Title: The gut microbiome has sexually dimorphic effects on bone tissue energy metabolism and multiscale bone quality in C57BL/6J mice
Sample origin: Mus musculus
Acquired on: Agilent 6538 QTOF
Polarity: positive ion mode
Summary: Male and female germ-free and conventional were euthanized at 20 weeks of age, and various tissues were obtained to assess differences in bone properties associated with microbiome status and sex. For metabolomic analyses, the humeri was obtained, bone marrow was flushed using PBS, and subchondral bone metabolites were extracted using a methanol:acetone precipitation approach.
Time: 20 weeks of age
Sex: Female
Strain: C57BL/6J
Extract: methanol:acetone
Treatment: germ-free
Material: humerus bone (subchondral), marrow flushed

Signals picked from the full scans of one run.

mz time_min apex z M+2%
243.882 21.51 1.1e3 - -
301.140 21.53 2.1e3 - -
383.201 21.53 8.8e2 - -
132.099 21.55 1.6e3 - -
111.940 21.55 1.5e3 - -
123.962 21.55 1.4e3 - -
414.266 21.58 8.3e2 - -
328.860 21.60 9.4e2 - -
262.918 21.60 8.5e2 - -
100.956 21.62 5.7e3 - -
354.263 21.64 8.8e2 - -
174.148 21.69 2.1e3 - -
250.174 21.69 1.3e3 - -
105.068 21.69 1.2e3 - -
259.125 21.71 9.2e2 - -
217.103 21.73 5.1e3 - -
126.965 21.73 2.0e3 - -
245.133 21.73 1.3e3 - -
126.997 21.76 1.3e3 - -
1243.950 21.76 9.8e2 - -
414.259 21.76 8.0e2 - -
156.135 21.78 1.5e3 - -
126.089 21.78 1.1e3 - -
115.960 21.78 1.1e3 - -
111.943 21.80 1.1e3 - -
114.955 21.80 1.0e3 - -
267.113 21.80 1.0e3 - -
148.093 21.80 8.6e2 - -
104.104 21.83 1.2e3 - -
172.089 21.83 1.1e3 - -
139.100 21.85 2.1e3 - -
259.108 21.85 1.2e3 - -
173.076 21.92 1.4e3 - -
334.879 21.94 1.9e3 - -
121.086 21.94 1.6e3 - -
419.855 21.94 1.1e3 - -
102.053 21.96 1.4e3 - -
120.078 21.96 1.0e3 - -
451.788 21.96 9.0e2 - -
215.119 21.98 2.1e3 - -
249.899 21.98 1.5e3 - -
706.718 21.98 1.5e3 - -
536.769 21.98 1.4e3 - -
164.925 22.01 9.4e3 - -
532.853 22.01 1.1e3 - -
393.833 22.03 2.8e3 - -
590.801 22.03 2.3e3 - -
142.945 22.03 1.5e3 - -
708.717 22.03 1.5e3 - -
231.058 22.03 1.0e3 - -
648.760 22.05 2.8e3 - -
563.787 22.05 2.1e3 - -
733.737 22.05 1.8e3 - -
675.787 22.05 1.6e3 - -
532.844 22.05 1.6e3 - -
705.573 22.05 1.5e3 - -
623.742 22.05 1.4e3 - -
818.711 22.05 1.4e3 - -
735.736 22.05 1.4e3 - -
878.675 22.05 1.2e3 - -
335.872 22.07 5.6e3 - -
505.829 22.07 4.1e3 - -
362.897 22.07 3.8e3 - -
447.872 22.07 2.6e3 - -
565.788 22.07 1.8e3 - -
621.746 22.07 1.7e3 - -
507.825 22.07 1.3e3 - -
250.900 22.10 5.2e3 - -
192.941 22.10 4.8e3 - -
308.859 22.10 3.8e3 - -
420.853 22.10 3.5e3 - -
478.807 22.10 2.2e3 - -
281.839 22.10 1.9e3 - -
277.917 22.12 4.8e3 - -
165.922 22.12 3.6e3 - -
310.855 22.12 2.7e3 - -
223.878 22.12 2.4e3 - -
337.870 22.12 2.0e3 - -
114.088 22.12 1.9e3 - -
124.477 22.14 2.7e3 - -
252.893 22.14 1.8e3 - -
413.891 22.14 1.6e3 - -
225.875 22.14 1.6e3 - -
318.884 22.14 1.6e3 - -
124.493 22.17 3.1e3 - -
124.551 22.17 2.3e3 - -
260.925 22.17 1.9e3 - -
297.164 22.17 1.9e3 - -
269.860 22.17 1.4e3 - -
124.408 22.19 4.2e3 3 -
124.458 22.19 3.2e3 - -
148.093 22.21 2.7e3 - -
133.072 22.21 2.3e3 - -
158.066 22.21 2.2e3 - -
173.076 22.21 1.9e3 - -
174.143 22.23 3.4e3 - -
233.906 22.23 2.4e3 - -
175.952 22.23 2.3e3 - -
172.089 22.23 2.3e3 - -
106.062 22.23 2.1e3 - -
